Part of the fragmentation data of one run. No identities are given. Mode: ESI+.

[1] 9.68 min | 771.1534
Peak  m/z  Relative %
1  144.0683  2
2  393.1914  2
3  497.3142  2
4  519.3189  2
5  579.3508  2
6  639.3820  2
7  722.1196  2
8  722.4496  2
9  722.7889  2
10  771.1540  100

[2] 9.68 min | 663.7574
Peak  m/z  Relative %
1  108.0831  1
2  157.1161  2
3  175.1248  2
4  363.1890  2
5  389.2385  2
6  621.3973  2
7  660.7199  1
8  661.0710  1
9  661.4267  2
10  663.7579  100

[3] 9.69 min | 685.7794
Peak  m/z  Relative %
1  349.1710  55
2  389.2310  63
3  418.2402  53
4  447.2653  100
5  505.3157  76
6  563.3531  74
7  663.4216  64
8  663.7541  92
9  664.0862  62
10  683.4209  54

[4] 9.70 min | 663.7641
Peak  m/z  Relative %
1  108.0840  1
2  117.0895  2
3  157.1187  2
4  175.1317  2
5  389.2437  2
6  435.2472  1
7  447.2807  1
8  505.3240  2
9  563.3607  1
10  663.7636  100

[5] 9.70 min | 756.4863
Peak  m/z  Relative %
1  117.0898  1
2  133.0838  2
3  177.1099  1
4  395.2365  1
5  396.2340  1
6  548.8383  2
7  621.3911  1
8  695.4372  1
9  707.4591  1
10  756.4860  100

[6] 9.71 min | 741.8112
Peak  m/z  Relative %
1  177.1078  2
2  367.2160  2
3  396.2311  2
4  446.2745  2
5  490.3004  2
6  692.7888  2
7  693.1122  2
8  693.4468  2
9  739.4655  2
10  741.8116  100

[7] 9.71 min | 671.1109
Peak  m/z  Relative %
1  117.0882  69
2  331.1995  62
3  363.1931  82
4  389.2427  92
5  396.2315  63
6  425.2522  90
7  447.2784  100
8  454.2744  79
9  483.2936  59
10  505.3233  59

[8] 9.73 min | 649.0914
Peak  m/z  Relative %
1  175.1304  2
2  371.2310  2
3  375.2314  1
4  389.2427  2
5  419.2610  2
6  447.2833  2
7  449.2616  1
8  505.3250  2
9  621.4019  2
10  649.0903  100

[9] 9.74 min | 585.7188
Peak  m/z  Relative %
1  117.0892  3
2  197.1107  3
3  233.1730  2
4  389.2416  5
5  447.2879  2
6  505.3244  2
7  563.3731  2
8  564.3663  3
9  584.1155  7
10  585.7184  100

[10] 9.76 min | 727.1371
Peak  m/z  Relative %
1  133.0832  2
2  374.2234  1
3  461.2802  1
4  489.8105  1
5  653.3914  1
6  678.0938  1
7  679.1094  1
8  724.4486  1
9  725.4515  1
10  727.1367  100

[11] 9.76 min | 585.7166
Peak  m/z  Relative %
1  175.1287  2
2  375.2268  2
3  389.2419  4
4  433.2686  2
5  447.2827  2
6  505.3210  3
7  563.3658  3
8  583.8691  2
9  584.1151  2
10  585.7151  100

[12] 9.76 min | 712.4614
Peak  m/z  Relative %
1  115.0743  2
2  405.2399  2
3  419.2526  2
4  439.2693  2
5  663.7706  2
6  664.0936  2
7  709.4570  2
8  710.1056  2
9  710.4577  2
10  712.4611  100

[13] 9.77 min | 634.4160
Peak  m/z  Relative %
1  108.0845  3
2  389.2417  3
3  405.2410  3
4  447.2820  3
5  503.3092  3
6  631.3963  4
7  631.6483  7
8  631.8931  5
9  632.1454  4
10  634.4141  100

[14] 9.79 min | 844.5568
Peak  m/z  Relative %
1  389.2440  2
2  447.2791  3
3  563.3595  2
4  621.4007  3
5  679.4425  2
6  790.1669  3
7  790.4946  3
8  790.8322  3
9  819.8411  2
10  844.5576  100

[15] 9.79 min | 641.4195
Peak  m/z  Relative %
1  175.1257  68
2  186.1164  69
3  351.2144  65
4  352.2016  66
5  389.2380  66
6  391.2162  71
7  410.2450  58
8  439.2634  100
9  447.2798  79
10  497.3081  78

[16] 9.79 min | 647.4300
Peak  m/z  Relative %
1  117.0877  61
2  313.1926  68
3  389.2381  92
4  391.2180  62
5  439.2598  73
6  447.2800  100
7  497.3075  83
8  526.3325  65
9  644.0768  99
10  644.4057  62

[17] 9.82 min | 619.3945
Peak  m/z  Relative %
1  108.0851  3
2  405.2304  2
3  413.9567  2
4  424.2505  2
5  447.2710  3
6  448.2761  2
7  477.9697  4
8  505.3125  3
9  539.9830  5
10  619.3912  100

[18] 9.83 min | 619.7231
Peak  m/z  Relative %
1  117.0849  3
2  389.2313  3
3  424.2457  2
4  447.2748  3
5  477.2776  2
6  505.3100  3
7  539.9831  4
8  563.3540  2
9  593.3533  2
10  619.7225  100

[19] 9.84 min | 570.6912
Peak  m/z  Relative %
1  117.0843  3
2  184.8805  2
3  380.2237  3
4  389.2395  3
5  409.2506  2
6  438.2672  2
7  447.2766  4
8  505.3083  3
9  563.3456  3
10  570.6906  100

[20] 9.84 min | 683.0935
Peak  m/z  Relative %
1  89.0563  2
2  108.0816  2
3  115.0699  2
4  133.0793  2
5  175.1248  2
6  391.2164  2
7  419.2456  2
8  679.4208  2
9  680.4202  2
10  683.0933  100

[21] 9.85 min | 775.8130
Peak  m/z  Relative %
1  177.1034  3
2  519.7946  2
3  683.0952  2
4  697.4333  2
5  721.4323  2
6  726.7803  3
7  727.1144  2
8  727.4517  4
9  767.4796  2
10  775.8121  100

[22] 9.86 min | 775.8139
Peak  m/z  Relative %
1  99.0771  2
2  117.0883  2
3  410.2373  2
4  461.2664  2
5  476.2711  2
6  726.7873  4
7  727.1165  2
8  727.4523  3
9  727.8030  2
10  775.8153  100

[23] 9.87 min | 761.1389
Peak  m/z  Relative %
1  115.0714  2
2  177.1024  2
3  461.7685  2
4  712.1014  2
5  712.4398  4
6  712.7808  4
7  713.1133  3
8  741.4647  2
9  758.4466  2
10  761.1399  100

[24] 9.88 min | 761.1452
Peak  m/z  Relative %
1  446.2776  2
2  454.2682  2
3  476.2753  2
4  497.3005  2
5  712.1144  2
6  712.4442  4
7  712.7839  4
8  713.1083  2
9  758.4608  2
10  761.1462  100

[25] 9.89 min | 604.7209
Peak  m/z  Relative %
1  108.0820  4
2  117.0877  3
3  157.1159  3
4  331.1955  2
5  371.2333  3
6  389.2336  4
7  447.2770  3
8  505.3141  3
9  563.3534  6
10  604.7187  100

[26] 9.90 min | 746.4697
Peak  m/z  Relative %
1  133.0807  2
2  367.2030  2
3  391.2156  2
4  468.2830  2
5  483.2874  2
6  697.4460  3
7  697.7730  3
8  698.1074  3
9  744.1170  2
10  746.4703  100

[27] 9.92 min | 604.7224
Peak  m/z  Relative %
1  375.2248  1
2  389.2399  2
3  433.2620  2
4  447.2767  2
5  487.3072  2
6  491.3011  2
7  505.3188  2
8  549.3419  2
9  563.3566  1
10  604.7211  100

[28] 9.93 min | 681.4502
Peak  m/z  Relative %
1  175.1263  54
2  313.1905  42
3  389.2400  45
4  461.2764  57
5  490.2925  53
6  621.3963  43
7  677.7570  97
8  678.0936  83
9  678.4273  100
10  678.7630  45

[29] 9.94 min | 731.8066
Peak  m/z  Relative %
1  117.0900  1
2  133.0821  2
3  361.2112  2
4  555.3494  1
5  621.3992  2
6  682.7746  2
7  683.1078  3
8  683.4440  4
9  683.7736  2
10  731.8069  100

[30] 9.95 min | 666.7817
Peak  m/z  Relative %
1  117.0898  72
2  233.1686  57
3  389.2430  79
4  391.2195  77
5  439.2680  65
6  447.2849  100
7  505.3210  93
8  563.3650  88
9  621.4007  72
10  623.3851  67

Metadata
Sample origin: Mus musculus
Acquired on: maXis
This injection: time: day of treatment: d3; treatment stage: Treatment; method: C18 reverse phase, positive ESI LC-MS/MS; treatment: 2FL in drinking water; material: feces
